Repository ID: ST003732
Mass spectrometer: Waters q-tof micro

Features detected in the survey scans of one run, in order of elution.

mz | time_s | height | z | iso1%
948.742 | 388 | 2.8e3 | - | -
817.721 | 388 | 2.8e3 | - | -
338.346 | 388 | 2.4e3 | - | -
946.726 | 389 | 5.9e3 | 1 | 57
790.684 | 389 | 2.5e3 | 1 | 41
828.658 | 389 | 2.2e3 | - | -
852.673 | 389 | 1.6e3 | - | -
686.585 | 389 | 1.2e4 | 1 | 49
706.682 | 389 | 8.3e3 | 1 | 50
818.667 | 390 | 2.8e3 | - | -
631.621 | 390 | 8.3e3 | - | -
880.711 | 390 | 3.4e3 | 1 | 65
832.701 | 390 | 3.8e3 | - | -
922.722 | 390 | 3.1e3 | 1 | 63
694.677 | 390 | 1.6e3 | - | -
827.654 | 390 | 1.5e3 | - | -
829.709 | 391 | 1.5e3 | - | -
686.629 | 391 | 1.9e3 | - | -
676.654 | 391 | 1.5e3 | - | -
662.643 | 391 | 7.5e3 | 1 | 58
662.586 | 391 | 5.6e3 | 1 | 37
682.682 | 391 | 3.3e3 | 1 | 46
700.600 | 391 | 7.5e3 | 1 | 48
720.697 | 391 | 4.3e3 | 1 | 57
826.664 | 391 | 2.4e3 | 1 | 69
1076.804 | 392 | 4.5e3 | 1 | 68
721.506 | 392 | 3.8e3 | - | -
853.690 | 392 | 1.5e3 | - | -
630.586 | 392 | 9.0e3 | 1 | 45
708.515 | 392 | 2.5e3 | 1 | 60
643.578 | 392 | 6.7e3 | 1 | 33
367.336 | 392 | 6.4e3 | 1 | 23
668.656 | 392 | 2.7e3 | 1 | 39
623.481 | 392 | 7.9e3 | 1 | 44
385.347 | 392 | 5.6e3 | 1 | 19
607.506 | 392 | 4.1e3 | 1 | 40
631.587 | 392 | 3.4e3 | - | -
629.562 | 392 | 1.7e3 | - | -
974.759 | 393 | 1.8e3 | 1 | 75
1052.797 | 393 | 1.8e3 | - | -
619.645 | 393 | 1.7e3 | - | -
836.698 | 393 | 2.8e3 | 1 | 65
1052.809 | 394 | 1.7e3 | - | -
814.709 | 394 | 2.4e3 | 1 | 51
948.742 | 395 | 7.5e3 | 1 | 64
680.666 | 395 | 3.1e3 | 1 | 66
800.690 | 395 | 2.6e3 | 1 | 51
775.685 | 395 | 2.1e3 | - | -
644.634 | 395 | 2.9e3 | - | -
774.670 | 395 | 2.8e3 | - | -
848.296 | 395 | 2.7e3 | - | -
685.625 | 395 | 1.9e3 | - | -
662.644 | 395 | 2.0e3 | - | -
816.644 | 395 | 1.9e3 | 1 | 68
818.658 | 395 | 1.5e3 | - | -
700.597 | 395 | 2.6e3 | - | -
668.636 | 395 | 1.8e3 | - | -
787.647 | 395 | 1.5e3 | - | -
894.697 | 396 | 5.3e3 | - | -
920.708 | 396 | 5.0e3 | - | -
846.294 | 396 | 4.3e3 | 1 | 71
812.676 | 396 | 1.8e3 | 1 | 61
849.289 | 396 | 1.4e3 | - | -
786.658 | 396 | 3.9e3 | - | -
715.566 | 396 | 2.1e3 | 1 | 48
673.641 | 396 | 1.7e3 | - | -
668.613 | 396 | 1.5e3 | - | -
690.550 | 396 | 1.4e3 | - | -
786.648 | 396 | 4.1e3 | - | -
791.611 | 396 | 2.6e3 | 1 | 58
699.586 | 396 | 2.3e3 | - | -
830.712 | 396 | 1.4e3 | - | -
607.562 | 396 | 3.4e3 | 1 | 31
688.603 | 396 | 2.4e3 | 1 | 46
664.451 | 396 | 1.8e3 | - | -
609.582 | 396 | 1.4e3 | - | -
673.572 | 397 | 3.7e3 | - | -
807.592 | 397 | 2.9e3 | 1 | 63
790.568 | 397 | 1.7e3 | - | -
583.566 | 397 | 4.5e3 | 1 | 44
313.273 | 397 | 3.6e3 | 1 | 30
631.566 | 397 | 2.1e3 | - | -
605.547 | 397 | 1.0e4 | 1 | 46
565.556 | 397 | 7.1e3 | 1 | 37
621.522 | 397 | 4.4e3 | 1 | 43
765.598 | 397 | 2.7e3 | 1 | 51
689.550 | 397 | 2.6e3 | - | -
788.662 | 397 | 2.3e3 | 1 | 40
826.707 | 397 | 1.9e3 | - | -
1188.106 | 397 | 1.9e3 | 1 | 68
921.705 | 397 | 1.8e3 | - | -
761.639 | 397 | 1.7e3 | - | -
827.705 | 397 | 1.7e3 | - | -
781.588 | 397 | 1.6e3 | - | -
924.740 | 397 | 7.2e3 | 1 | 41
1026.788 | 397 | 3.2e3 | 1 | 63
781.576 | 397 | 2.7e3 | 1 | 58
760.648 | 397 | 3.1e3 | - | -
301.142 | 398 | 1.5e3 | - | -
634.647 | 398 | 2.6e3 | 1 | 52
